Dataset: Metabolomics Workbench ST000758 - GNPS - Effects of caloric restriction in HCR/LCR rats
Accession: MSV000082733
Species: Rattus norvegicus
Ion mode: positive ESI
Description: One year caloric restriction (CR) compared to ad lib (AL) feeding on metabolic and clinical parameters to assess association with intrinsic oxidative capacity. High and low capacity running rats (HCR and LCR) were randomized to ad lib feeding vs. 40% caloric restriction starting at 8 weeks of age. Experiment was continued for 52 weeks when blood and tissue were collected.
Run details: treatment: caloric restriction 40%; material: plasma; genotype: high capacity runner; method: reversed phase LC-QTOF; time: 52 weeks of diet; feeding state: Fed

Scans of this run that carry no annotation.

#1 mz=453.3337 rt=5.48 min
88.1132 | 2
102.1281 | 1
187.0366 | 26
240.1488 | 1
341.1778 | 1
420.3476 | 1
435.3801 | 10
453.3319 | 100

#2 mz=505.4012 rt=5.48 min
59.0630 | 55
391.3371 | 7
408.3451 | 13
415.2314 | 6
432.3625 | 8
445.3922 | 8
470.3727 | 30
505.3982 | 100

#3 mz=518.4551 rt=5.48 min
88.1136 | 44
159.1174 | 2
163.1473 | 1
255.2097 | 1
313.2806 | 1
367.3365 | 25
385.3451 | 17
431.3539 | 16
483.3666 | 4
500.4426 | 2
501.2796 | 2
501.3864 | 1
516.7944 | 1
518.4561 | 100

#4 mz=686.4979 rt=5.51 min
161.1326 | 5
203.1757 | 4
247.2407 | 3
265.1060 | 4
283.1164 | 3
368.1754 | 3
369.3509 | 100
370.3566 | 4
615.4420 | 6
633.4686 | 3
651.4612 | 13
669.4647 | 6
669.4929 | 3
686.4957 | 41

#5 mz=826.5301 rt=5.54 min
184.0736 | 20
808.5817 | 100

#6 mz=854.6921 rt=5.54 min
113.1322 | 1
149.0238 | 12
167.0348 | 6
184.0742 | 18
185.0772 | 2
261.1482 | 3
279.1591 | 7
391.2843 | 97
408.3093 | 3
429.3723 | 26
447.3477 | 14
464.4104 | 2
808.5886 | 4
836.6094 | 100

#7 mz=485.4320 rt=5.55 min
59.0645 | 18
59.0716 | 5
143.1146 | 6
201.1572 | 5
342.1907 | 9
369.3420 | 16
424.3242 | 10
433.2758 | 5
450.4359 | 20
467.3372 | 36
467.3565 | 55
467.3834 | 13
467.4439 | 10
485.4274 | 100

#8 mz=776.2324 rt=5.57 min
223.0638 | 5
281.0509 | 12
297.0821 | 5
341.0166 | 11
355.0690 | 35
371.1008 | 38
429.0878 | 18
445.1188 | 20
503.1060 | 13
519.1357 | 5
593.4506 | 4
717.4450 | 5
741.1936 | 16
776.2300 | 100

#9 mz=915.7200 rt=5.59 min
184.0737 | 13
185.0747 | 5
469.3272 | 55
469.3604 | 100
808.5862 | 4
809.5902 | 17
810.5919 | 58
827.5892 | 8
827.6090 | 8
828.6046 | 71
884.5219 | 6
897.6638 | 6
898.6277 | 5
915.7260 | 38

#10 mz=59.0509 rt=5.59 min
59.0524 | 28
59.0639 | 100

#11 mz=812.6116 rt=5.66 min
184.0732 | 20
219.1749 | 2
754.5356 | 4
780.5591 | 3
794.6006 | 80
812.6068 | 100

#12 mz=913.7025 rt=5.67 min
184.0738 | 10
808.5795 | 85
826.5930 | 100
837.6133 | 1
855.5741 | 2
913.6975 | 10

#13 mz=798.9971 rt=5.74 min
149.0232 | 30
167.0322 | 5
184.0729 | 25
261.1490 | 4
279.1609 | 13
369.3464 | 7
383.3250 | 6
391.2834 | 100
392.2904 | 4
429.3725 | 4
605.4775 | 3
763.5739 | 10
780.5546 | 49
780.5982 | 15

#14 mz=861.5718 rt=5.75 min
219.1746 | 45
519.1989 | 15
524.2769 | 19
552.3394 | 14
575.2598 | 12
630.3083 | 6
631.3179 | 31
687.3856 | 13
743.4498 | 15
770.4982 | 9
770.5258 | 8
801.5424 | 14
844.5434 | 29
861.5730 | 100

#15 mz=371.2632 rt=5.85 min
118.9201 | 8
129.0548 | 3
162.9468 | 15
180.9583 | 6
184.0785 | 3
222.0215 | 7
239.1446 | 4
240.0382 | 5
264.2664 | 7
268.2631 | 3
354.3734 | 22
361.1001 | 3
362.2622 | 42
371.2661 | 100

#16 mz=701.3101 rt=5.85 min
184.0719 | 100
383.3272 | 8

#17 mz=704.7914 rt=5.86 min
86.0979 | 2
125.0003 | 7
166.0625 | 1
184.0735 | 100
185.0762 | 42
627.4921 | 1
686.5661 | 12
702.3169 | 7

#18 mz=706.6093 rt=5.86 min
125.0000 | 2
184.0735 | 100
185.0766 | 37
186.0775 | 30
187.0807 | 4
671.4514 | 2
688.5718 | 3
703.5742 | 2

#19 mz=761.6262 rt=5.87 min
184.0731 | 25
685.5623 | 1
703.5728 | 100
761.6193 | 13

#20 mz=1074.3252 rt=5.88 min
184.0744 | 1
502.4974 | 1
603.5326 | 1
693.5137 | 1
722.5504 | 3
723.0458 | 4
723.5491 | 1
814.5798 | 1
865.5092 | 1
865.5425 | 1
866.5314 | 1
1074.3335 | 100

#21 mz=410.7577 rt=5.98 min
71.0725 | 3
149.0242 | 8
150.0282 | 6
151.0266 | 4
151.0332 | 4
162.9506 | 4
163.0151 | 3
169.0370 | 2
281.1610 | 3
319.1938 | 100
337.2111 | 26
369.3481 | 5
393.2876 | 4
410.7632 | 29

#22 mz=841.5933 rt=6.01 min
184.0730 | 15
185.0768 | 2
782.5621 | 3
783.5646 | 38
809.5804 | 1
822.6265 | 1
823.6039 | 38
824.5075 | 1
841.5995 | 100

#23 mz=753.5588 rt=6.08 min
184.0734 | 38
367.3347 | 41
368.3383 | 67
369.3531 | 67
370.3572 | 39
383.3296 | 88
384.3342 | 100
569.5058 | 16
570.5126 | 20
700.5325 | 37
718.5466 | 61
735.5420 | 26
736.5516 | 37
736.5784 | 17

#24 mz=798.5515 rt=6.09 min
149.0227 | 16
167.0352 | 8
184.0726 | 22
261.1496 | 7
279.1602 | 8
367.3373 | 5
369.3486 | 14
391.2834 | 100
429.3857 | 5
639.5597 | 9
738.5533 | 8
763.5575 | 23
777.8745 | 4
780.5514 | 51

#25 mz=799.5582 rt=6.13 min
149.0227 | 7
184.0731 | 6
391.2831 | 19
392.2870 | 18
556.4998 | 3
640.5875 | 4
680.4923 | 9
733.4682 | 3
739.5713 | 63
764.5303 | 3
781.5583 | 9
781.5854 | 5
791.0291 | 3
799.5670 | 100

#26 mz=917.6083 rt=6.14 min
217.1595 | 3
219.1742 | 20
263.1619 | 4
363.1826 | 3
525.2793 | 5
564.3506 | 9
581.3477 | 6
632.3232 | 3
686.3675 | 4
742.4403 | 4
743.4492 | 11
782.5029 | 5
799.5126 | 46
917.6010 | 100

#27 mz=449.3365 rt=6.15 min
59.0632 | 75
431.4096 | 3
449.3391 | 100

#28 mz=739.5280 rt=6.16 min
59.0631 | 8
367.3333 | 5
368.3363 | 7
556.5042 | 55
680.4944 | 100

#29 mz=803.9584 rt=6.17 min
184.0726 | 46
185.0763 | 4
369.3482 | 4
370.3540 | 6
413.2652 | 3
621.4800 | 8
745.4758 | 9
745.5505 | 1
758.5631 | 2
782.5635 | 96
783.5700 | 100
784.5714 | 23
785.5845 | 5
786.5422 | 1

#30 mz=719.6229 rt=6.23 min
124.9995 | 2
184.0734 | 100
185.0761 | 31
186.0773 | 12
369.3543 | 2
701.5854 | 4

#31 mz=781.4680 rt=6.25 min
146.9823 | 8
184.0732 | 100
185.0774 | 13
576.5031 | 13
597.4854 | 16
598.4877 | 53
621.4878 | 8
721.4749 | 14
722.4783 | 62
758.5647 | 70
759.5709 | 44
760.5743 | 61
761.5761 | 46
762.5781 | 18

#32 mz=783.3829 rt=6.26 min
86.0981 | 3
125.0001 | 7
184.0733 | 100
184.9609 | 2
185.0760 | 41
496.3389 | 3
497.3414 | 3
527.3315 | 2
781.0550 | 15

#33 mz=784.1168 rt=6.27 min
86.0976 | 2
125.0001 | 4
184.0734 | 100
185.0764 | 21
186.0784 | 3
781.0604 | 2
782.0574 | 2

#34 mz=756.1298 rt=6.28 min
86.0956 | 1
125.0001 | 2
184.0713 | 100
185.0770 | 23
367.3224 | 8
368.3388 | 21
370.3501 | 19
371.3543 | 6
386.3359 | 6

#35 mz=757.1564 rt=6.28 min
184.0744 | 100
185.0724 | 11
369.3599 | 4
370.3514 | 5
502.3150 | 3
502.3371 | 9

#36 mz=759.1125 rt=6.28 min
86.0981 | 5
125.0004 | 13
166.0630 | 2
184.0736 | 100
184.8507 | 3
184.8654 | 2
184.9629 | 5
185.0758 | 14
478.3275 | 2
496.3387 | 4
502.3277 | 2
575.5001 | 2
756.1332 | 8
757.1347 | 4

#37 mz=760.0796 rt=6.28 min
86.0980 | 4
125.0000 | 10
166.0622 | 1
184.0731 | 100
185.0758 | 39
186.0769 | 4
496.3396 | 2
497.3403 | 2
503.3301 | 1
576.5056 | 2
757.1322 | 7
758.1329 | 2

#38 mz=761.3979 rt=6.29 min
124.9994 | 3
184.0735 | 100
185.0767 | 47
186.0777 | 33
187.0797 | 5
759.1344 | 5

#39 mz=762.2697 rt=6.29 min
124.9995 | 3
184.0728 | 100
185.0758 | 43
186.0775 | 39
187.0797 | 9
748.5841 | 4
758.5737 | 6
759.5723 | 4
760.1137 | 3

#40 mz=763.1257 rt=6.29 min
124.9990 | 5
184.0725 | 100
185.0757 | 49
186.0775 | 51
187.0805 | 14
188.0882 | 5
748.6213 | 3
749.5751 | 6
750.5727 | 3
758.5764 | 9
759.5759 | 10
760.1754 | 4
760.5674 | 4

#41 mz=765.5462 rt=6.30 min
184.0722 | 1
327.2887 | 2
576.5074 | 1
579.5324 | 54
579.6018 | 1
580.5351 | 100
580.9757 | 2
624.4932 | 2
748.5462 | 6
758.5562 | 2
765.5461 | 75

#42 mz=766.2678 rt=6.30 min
125.0006 | 2
184.0726 | 80
253.2529 | 2
369.3374 | 2
369.3541 | 5
579.5296 | 21
580.5356 | 57
581.5394 | 49
624.5015 | 2
749.5671 | 10
755.5728 | 3
756.5552 | 5
758.5646 | 100
764.2292 | 2

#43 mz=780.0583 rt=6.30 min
184.0734 | 36
185.0761 | 4
597.4820 | 4
721.4758 | 3
757.1448 | 1
758.5663 | 100
759.5696 | 78
760.5732 | 36

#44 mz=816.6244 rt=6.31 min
184.0731 | 14
758.5660 | 100
798.6318 | 1
808.5800 | 1
816.6133 | 24

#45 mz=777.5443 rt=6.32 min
184.0730 | 1
443.2582 | 1
478.3295 | 11
502.3283 | 14
575.5012 | 6
637.4199 | 1
649.4189 | 6
664.2704 | 2
737.4467 | 2
758.5707 | 4
759.5689 | 2
760.5745 | 3
772.5193 | 1
777.5433 | 100

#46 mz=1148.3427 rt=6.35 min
184.0730 | 6
597.4822 | 1
720.5513 | 3
721.4775 | 4
746.5651 | 13
747.5673 | 1
758.5681 | 100
759.5696 | 14
760.5725 | 3
780.5500 | 44
781.5552 | 6
782.5676 | 3
784.5815 | 9
1148.3375 | 27

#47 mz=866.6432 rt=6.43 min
184.0734 | 13
502.3274 | 1
504.3485 | 1
784.5807 | 3
806.5641 | 1
808.5825 | 100
848.6489 | 11
866.6436 | 37

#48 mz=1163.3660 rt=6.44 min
184.0731 | 7
746.5630 | 1
758.5632 | 59
759.5758 | 15
760.5723 | 3
782.5662 | 6
783.5709 | 5
784.5801 | 100
785.5869 | 17
786.5927 | 3
806.5757 | 1
807.5735 | 1
808.5811 | 2
809.5895 | 2

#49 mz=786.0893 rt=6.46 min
86.0976 | 2
124.9995 | 4
184.0734 | 100
185.0762 | 19
186.0770 | 2
369.3508 | 1
758.5627 | 2
783.0529 | 2

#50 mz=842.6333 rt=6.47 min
184.0730 | 11
784.5822 | 100
842.6305 | 29

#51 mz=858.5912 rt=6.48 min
184.0721 | 10
759.5643 | 2
784.5839 | 1
785.5693 | 3
798.5438 | 1
799.4548 | 1
814.5171 | 5
822.5412 | 1
823.5810 | 1
840.6413 | 27
841.4861 | 19
841.6259 | 1
855.8528 | 1
858.5980 | 100

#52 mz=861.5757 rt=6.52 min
184.0738 | 5
217.1577 | 3
219.1734 | 34
362.1713 | 3
363.1765 | 3
564.3403 | 7
581.3419 | 4
632.3333 | 6
686.3828 | 4
742.4384 | 4
743.4476 | 9
798.5060 | 3
799.5092 | 38
861.5759 | 100

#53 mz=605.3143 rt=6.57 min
117.0100 | 7
291.1139 | 1
347.1733 | 1
347.1860 | 1
369.3510 | 10
370.3561 | 10
403.2400 | 1
427.2504 | 1
428.2573 | 3
429.3749 | 1
441.2879 | 1
570.4365 | 1
575.3038 | 34
605.3132 | 100

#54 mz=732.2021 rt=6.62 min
86.0983 | 1
124.9992 | 2
184.0731 | 100
185.0754 | 9
369.3507 | 2
714.5500 | 2
714.6007 | 2

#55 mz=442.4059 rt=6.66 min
88.0792 | 2
109.0968 | 1
123.1180 | 2
145.1055 | 2
155.0738 | 1
157.0956 | 2
247.2489 | 2
323.2718 | 1
353.3100 | 2
365.3290 | 13
382.3468 | 43
425.3916 | 3
425.4203 | 4
442.4063 | 100

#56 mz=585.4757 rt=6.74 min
135.1151 | 2
147.1150 | 3
148.1204 | 2
161.1304 | 3
175.1482 | 2
218.1967 | 1
233.2238 | 1
243.2089 | 1
244.2159 | 5
257.2231 | 4
274.2644 | 2
369.3502 | 43
370.3555 | 100
585.4750 | 21

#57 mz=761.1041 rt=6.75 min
86.0977 | 3
124.9999 | 6
166.0623 | 1
184.0731 | 100
185.0756 | 8
496.3368 | 2
758.1406 | 4
759.1406 | 2

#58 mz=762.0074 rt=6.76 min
86.0979 | 3
125.0000 | 7
184.0731 | 100
185.0759 | 36
186.0772 | 1
496.3378 | 1
497.3434 | 2
578.5201 | 1
759.1390 | 10

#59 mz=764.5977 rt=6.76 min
184.0726 | 11
185.0759 | 5
186.0772 | 5
187.0795 | 1
369.3494 | 1
579.5329 | 16
760.5815 | 1
761.5852 | 1
762.1553 | 1
764.5935 | 100

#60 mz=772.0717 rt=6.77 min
184.0727 | 100
185.0765 | 8
369.3507 | 24
370.3538 | 15
504.3446 | 5
599.4897 | 6
600.4974 | 4
719.5631 | 2
723.4885 | 12
724.4918 | 6
760.5831 | 67
761.5827 | 50
762.5969 | 4
772.0719 | 29
